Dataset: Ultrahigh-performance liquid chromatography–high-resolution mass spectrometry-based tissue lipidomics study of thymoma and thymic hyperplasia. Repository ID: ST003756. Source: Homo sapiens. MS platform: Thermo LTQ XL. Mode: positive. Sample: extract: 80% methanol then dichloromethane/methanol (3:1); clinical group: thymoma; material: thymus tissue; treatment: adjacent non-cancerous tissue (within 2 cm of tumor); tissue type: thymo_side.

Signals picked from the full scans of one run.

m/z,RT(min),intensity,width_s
124.664,0.87,1.5e4,5
966.076,0.87,1.5e4,4
793.602,0.87,1.4e4,7
521.719,0.87,1.2e4,5
190.831,0.87,1.2e4,6
241.521,0.87,1.1e4,7
196.680,0.87,9.9e3,4
122.519,0.87,9.3e3,4
1029.590,0.88,8.3e4,5
520.370,0.88,7.7e4,7
283.741,0.88,3.9e4,13
119.574,0.88,3.8e4,7
548.297,0.88,1.5e4,7
479.508,0.88,1.3e4,4
444.403,0.88,1.2e4,4
241.516,0.88,1.1e4,13
506.285,0.88,1.0e4,5
315.449,0.88,8.0e3,13
1073.651,0.88,6.9e3,7
1024.638,0.90,4.8e4,9
196.765,0.90,4.7e4,4
400.377,0.90,4.4e4,4
482.322,0.90,2.9e4,5
548.254,0.90,2.9e4,6
198.651,0.90,2.8e4,14
508.338,0.90,2.2e4,6
198.653,0.90,2.0e4,13
650.400,0.90,1.7e4,8
479.308,0.91,6.6e4,8
478.351,0.91,3.2e4,6
286.310,0.91,2.7e4,5
794.604,0.91,1.6e4,9
466.292,0.91,1.4e4,4
198.657,0.91,1.3e4,12
644.493,0.91,7.9e3,4
426.357,0.93,7.6e4,4
1015.669,0.93,3.8e4,4
196.763,0.93,3.4e4,7
1031.605,0.93,3.2e4,6
610.368,0.93,2.6e4,6
556.439,0.93,1.9e4,4
242.284,0.93,1.5e4,4
708.441,0.93,1.3e4,7
618.274,0.93,1.2e4,11
648.385,0.93,1.1e4,8
343.331,0.93,1.1e4,4
312.325,0.93,9.9e3,6
337.239,0.93,8.9e3,4
721.445,0.93,7.4e3,8
190.827,0.93,6.2e3,8
722.456,0.94,4.1e4,4
1049.653,0.94,4.0e4,4
706.462,0.94,3.3e4,6
1041.686,0.94,2.9e4,10
1033.620,0.94,2.8e4,4
680.446,0.94,2.3e4,7
530.299,0.94,2.2e4,6
522.410,0.94,1.3e4,8
624.385,0.94,6.8e3,8
1025.652,0.96,8.2e4,4
1051.669,0.96,7.4e4,4
991.668,0.96,4.5e4,4
1059.637,0.96,3.6e4,5
352.320,0.96,2.6e4,5
311.305,0.96,2.5e4,6
403.355,0.96,2.5e4,4
512.414,0.96,2.1e4,5
468.388,0.96,2.0e4,5
504.331,0.96,1.3e4,12
690.430,0.96,1.2e4,6
570.454,0.96,1.1e4,7
786.488,0.96,9.5e3,7
512.307,0.96,8.0e3,6
130.841,0.96,7.3e3,4
957.590,0.97,8.1e4,6
594.374,0.97,7.7e4,7
518.321,0.97,4.2e4,7
1043.698,0.97,4.0e4,4
983.606,0.97,3.7e4,5
534.293,0.97,3.6e4,6
652.415,0.97,2.5e4,5
638.437,0.97,1.7e4,5
124.086,0.97,1.7e4,6
130.590,0.97,1.6e4,6
505.344,0.97,1.1e4,4
132.582,0.97,6.6e3,4
560.308,0.99,3.5e4,5
636.384,0.99,2.1e4,7
424.361,0.99,1.9e4,5
496.379,0.99,1.8e4,4
646.404,0.99,1.7e4,5
496.293,0.99,1.4e4,5
339.288,0.99,1.4e4,4
496.407,0.99,1.1e4,4
1027.673,0.99,1.1e4,6
622.405,1.00,4.9e4,5
933.590,1.00,3.2e4,5
620.389,1.00,3.1e4,6
522.387,1.00,3.0e4,7
522.400,1.00,2.4e4,5
654.432,1.00,1.9e4,6
522.304,1.00,1.9e4,6
428.359,1.00,1.8e4,3
489.392,1.00,1.7e4,5
380.336,1.00,1.6e4,5
120.078,1.00,1.5e4,6
462.291,1.00,1.3e4,5
533.329,1.00,1.1e4,6
482.402,1.00,1.1e4,7
634.405,1.00,9.4e3,15
476.277,1.00,9.0e3,5
445.366,1.02,4.7e4,5
352.295,1.02,4.0e4,5
312.362,1.02,3.9e4,5
427.356,1.02,3.8e4,5
692.446,1.02,2.5e4,12
409.341,1.02,2.5e4,5
985.621,1.02,2.3e4,6
550.269,1.02,2.1e4,5
660.420,1.02,2.0e4,5
336.309,1.02,1.8e4,5
648.421,1.02,1.6e4,5
580.358,1.02,1.5e4,8
878.535,1.02,1.3e4,13
730.462,1.02,1.2e4,7
128.070,1.02,1.1e4,5
383.325,1.02,1.1e4,5
526.429,1.02,9.6e3,8
446.419,1.02,8.5e3,5
198.645,1.02,7.2e3,5
772.421,1.02,6.3e3,8
508.434,1.03,3.9e4,6
480.335,1.03,3.8e4,8
662.436,1.03,3.5e4,7
556.337,1.03,2.1e4,6
485.357,1.03,1.8e4,5
369.310,1.03,1.8e4,7
328.320,1.03,1.4e4,5
480.258,1.03,1.3e4,5
860.525,1.03,1.2e4,13
504.343,1.03,1.2e4,5
664.416,1.03,1.1e4,16
322.274,1.03,9.0e3,4
254.247,1.03,8.2e3,6
284.294,1.03,7.9e3,7
438.377,1.05,1.5e4,8
272.258,1.05,8.4e3,34
574.383,1.05,7.2e3,8
461.362,1.05,6.9e3,5
510.353,1.06,6.0e4,6
384.346,1.06,3.4e4,13
480.340,1.06,2.9e4,8
196.763,1.06,2.1e4,11
716.395,1.06,1.5e4,7
292.284,1.06,1.5e4,5
394.351,1.06,1.0e4,7
618.358,1.08,3.5e4,7
583.321,1.08,2.4e4,5
274.280,1.08,1.3e4,21
554.173,1.08,1.2e4,6
862.541,1.08,1.2e4,16
350.325,1.08,1.1e4,6
536.368,1.08,1.0e4,6
552.327,1.08,7.9e3,12
624.348,1.08,7.7e3,6
307.226,1.08,7.4e3,4
755.528,1.08,6.8e3,5
1005.613,1.08,6.6e3,6
606.410,1.08,6.3e3,6
314.341,1.09,4.9e4,5
601.333,1.09,3.9e4,7
678.431,1.09,2.4e4,8
848.561,1.09,1.7e4,11
518.367,1.09,1.6e4,4
293.258,1.09,1.6e4,4
694.426,1.09,1.3e4,6
733.516,1.09,1.1e4,4
426.342,1.09,9.7e3,7
688.452,1.09,9.6e3,8
748.472,1.09,8.1e3,17
696.405,1.09,7.6e3,10
276.280,1.09,6.9e3,15
388.392,1.09,6.5e3,11
824.562,1.11,6.9e4,6
438.296,1.11,6.3e4,6
457.373,1.11,1.8e4,5
838.540,1.11,1.6e4,9
711.502,1.11,1.3e4,5
371.362,1.11,1.2e4,6
628.497,1.11,1.1e4,5
580.395,1.11,8.5e3,8
325.320,1.11,7.6e3,7
689.455,1.11,7.0e3,5
806.552,1.12,8.5e4,7
328.295,1.12,7.0e4,5
354.335,1.12,2.9e4,6
834.582,1.12,2.4e4,7
652.379,1.12,1.9e4,7
116.143,1.12,1.9e4,11
667.476,1.12,1.5e4,6
